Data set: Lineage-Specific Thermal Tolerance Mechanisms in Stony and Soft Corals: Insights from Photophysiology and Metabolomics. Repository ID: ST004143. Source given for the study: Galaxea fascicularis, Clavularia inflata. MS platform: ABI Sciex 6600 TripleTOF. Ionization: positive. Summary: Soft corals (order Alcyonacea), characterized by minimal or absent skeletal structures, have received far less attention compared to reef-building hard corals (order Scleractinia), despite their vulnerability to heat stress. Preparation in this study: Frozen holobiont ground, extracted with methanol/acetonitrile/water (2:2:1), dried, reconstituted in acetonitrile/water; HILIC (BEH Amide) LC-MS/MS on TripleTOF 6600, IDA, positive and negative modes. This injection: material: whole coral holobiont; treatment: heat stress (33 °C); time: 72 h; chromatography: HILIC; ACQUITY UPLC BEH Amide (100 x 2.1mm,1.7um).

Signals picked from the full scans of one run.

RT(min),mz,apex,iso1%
5.53,112.062,3.7e6,-
5.53,173.092,1.9e6,-
5.53,297.185,1.8e6,-
5.53,90.055,1.2e6,-
5.53,83.024,8.3e5,-
5.53,259.129,8.3e5,-
5.54,232.110,2.0e6,-
5.54,201.106,1.2e6,-
5.54,237.079,1.0e6,-
5.54,165.088,9.7e5,-
5.54,139.061,8.7e5,-
5.55,122.071,5.6e6,-
5.55,108.056,3.4e6,-
5.55,186.077,1.4e6,-
5.55,322.990,1.1e6,-
5.55,158.071,1.0e6,-
5.55,153.102,9.4e5,-
5.56,365.105,1.0e7,15
5.56,83.060,9.0e6,-
5.56,126.077,7.5e6,-
5.56,172.133,7.3e6,9
5.56,245.113,2.1e6,-
5.56,175.098,2.1e6,-
5.56,234.121,1.8e6,-
5.56,102.066,1.6e6,-
5.57,212.139,3.6e6,-
5.57,381.079,2.7e6,-
5.58,129.066,2.9e6,-
5.58,230.113,2.2e6,-
5.58,114.066,1.9e6,-
5.58,188.128,1.6e6,-
5.58,172.084,1.3e6,-
5.58,212.128,1.3e6,-
5.58,153.066,9.1e5,-
5.59,250.095,1.1e7,-
5.59,288.131,6.3e6,-
5.59,244.142,2.4e6,-
5.59,75.055,1.4e6,-
5.59,199.108,1.2e6,-
5.59,186.102,1.1e6,-
5.59,206.019,1.0e6,-
5.61,160.088,3.7e6,-
5.61,295.153,2.5e6,-
5.61,341.110,2.3e6,-
5.61,243.098,1.9e6,-
5.61,221.993,1.8e6,-
5.61,285.144,1.7e6,-
5.61,145.108,1.5e6,-
5.61,136.062,1.2e6,-
5.61,230.090,1.1e6,-
5.61,97.040,9.6e5,-
5.61,165.114,8.6e5,-
5.62,118.086,6.9e6,-
5.62,102.091,4.1e6,-
5.62,111.055,3.0e6,-
5.62,160.901,2.7e6,-
5.62,113.060,1.6e6,-
5.62,208.118,1.5e6,-
5.62,208.100,1.5e6,-
5.62,190.118,9.0e5,-
5.62,172.097,8.5e5,-
5.63,114.091,6.1e6,-
5.63,186.112,2.7e6,-
5.63,217.154,2.5e6,-
5.63,187.144,1.6e6,-
5.64,131.082,5.3e6,-
5.64,606.224,8.2e5,-
5.65,256.106,1.2e7,11
5.65,627.153,7.1e6,23
5.65,201.123,5.0e6,8
5.65,200.032,1.8e6,-
5.65,198.089,9.7e5,-
5.66,198.112,7.7e6,10
5.66,109.076,2.5e6,-
5.66,228.123,1.3e6,-
5.66,298.813,1.0e6,-
5.66,110.084,9.6e5,-
5.67,176.092,7.0e6,7
5.67,182.117,3.9e6,14
5.67,160.089,2.8e6,-
5.67,550.677,1.2e6,-
5.67,510.664,1.1e6,-
5.68,314.787,5.9e6,-
5.68,316.785,2.3e6,-
5.68,96.928,2.3e6,-
5.68,590.612,2.1e6,-
5.68,508.666,2.0e6,-
5.68,372.752,1.9e6,-
5.68,592.610,1.2e6,-
5.68,136.940,9.2e5,-
5.68,180.871,9.1e5,-
5.69,289.139,6.4e6,14
5.69,232.110,4.7e6,16
5.69,370.754,4.2e6,-
5.69,452.700,3.9e6,-
5.69,454.698,2.1e6,-
5.69,412.764,1.9e6,-
5.70,132.077,6.1e6,-
5.70,177.087,4.5e6,-
5.70,160.090,2.1e6,-
5.70,413.172,1.8e6,-
5.70,167.081,1.4e6,-
5.70,215.139,1.2e6,-
5.70,294.929,9.8e5,-
5.70,468.731,8.8e5,-
5.72,135.047,7.7e6,-
5.73,83.060,7.7e6,-
5.73,217.118,3.1e6,-
5.73,182.057,2.2e6,-
5.73,148.097,2.1e6,-
5.73,120.081,2.0e6,-
5.73,106.065,1.0e6,-
5.73,299.200,8.3e5,-
5.74,121.089,8.9e6,-
5.74,167.083,3.7e6,-
5.74,278.952,3.6e6,-
5.74,148.076,2.5e6,-
5.74,210.112,2.0e6,-
5.74,197.128,1.4e6,-
5.74,107.073,1.1e6,-
5.74,204.042,9.4e5,-
5.74,350.896,8.8e5,-
5.75,132.066,3.6e6,-
5.75,131.129,2.7e6,-
5.75,376.929,2.5e6,-
5.75,205.137,2.4e6,-
5.75,200.128,1.4e6,-
5.76,184.133,2.6e6,-
5.76,392.906,1.3e6,-
5.76,293.105,1.2e6,-
5.76,436.726,8.6e5,-
5.77,226.118,5.1e6,-
5.77,182.117,3.7e6,-
5.77,196.097,2.0e6,-
5.77,189.123,1.8e6,-
5.77,292.139,1.3e6,-
5.77,280.950,1.2e6,-
5.77,378.927,1.0e6,-
5.79,170.058,1.0e7,-
5.79,117.055,3.3e6,-
5.79,190.144,1.4e6,-
5.80,179.074,5.3e6,-
5.81,200.068,2.2e6,-
5.81,144.982,2.0e6,-
5.81,196.133,9.5e5,-
5.83,163.110,8.8e6,-
5.83,170.118,2.3e6,-
5.84,85.028,7.3e6,-
5.85,203.139,1.1e7,-
5.85,107.073,3.7e6,-
5.86,130.098,1.7e6,-
5.87,137.071,2.0e6,-
5.87,183.077,1.4e6,-
5.88,197.092,3.4e6,-
5.88,200.116,1.9e6,-
5.88,151.087,1.7e6,-
5.88,94.065,9.6e5,-
5.89,227.102,6.3e6,-
5.89,184.084,5.7e6,-
5.89,185.092,5.1e6,-
5.89,209.092,4.3e6,-
5.89,199.108,4.3e6,-
5.89,267.095,3.4e6,-
5.89,217.119,2.8e6,-
5.89,271.109,1.8e6,-
5.89,215.139,1.6e6,-
5.89,149.071,1.3e6,-
5.89,190.118,1.2e6,-
5.89,143.036,1.2e6,-
5.89,138.103,1.2e6,-
5.89,213.088,1.1e6,-
5.90,199.071,2.6e6,-
5.90,274.123,2.2e6,-
5.90,163.087,2.0e6,-
5.90,73.076,1.3e6,-
5.90,146.086,1.3e6,-
5.90,367.013,1.2e6,-
5.90,110.060,9.9e5,-
5.91,161.063,6.7e6,-
5.91,245.185,5.9e6,-
5.91,97.076,4.2e6,-
5.91,195.076,3.2e6,-
5.91,160.133,2.1e6,-
5.92,83.060,9.1e6,-
5.92,126.077,8.4e6,-
5.92,118.086,6.8e6,-
5.92,113.071,2.6e6,-
5.92,136.087,2.4e6,-
5.92,171.113,2.2e6,-
5.92,197.069,1.8e6,-
5.92,114.066,1.6e6,-
5.92,111.092,1.5e6,-
5.92,177.113,1.4e6,-
5.92,182.092,1.3e6,-
5.92,212.139,1.2e6,-
5.92,161.094,9.9e5,-
5.92,141.077,9.1e5,-
5.94,148.097,7.6e6,-
5.94,110.071,5.5e6,-
5.94,193.120,2.6e6,-
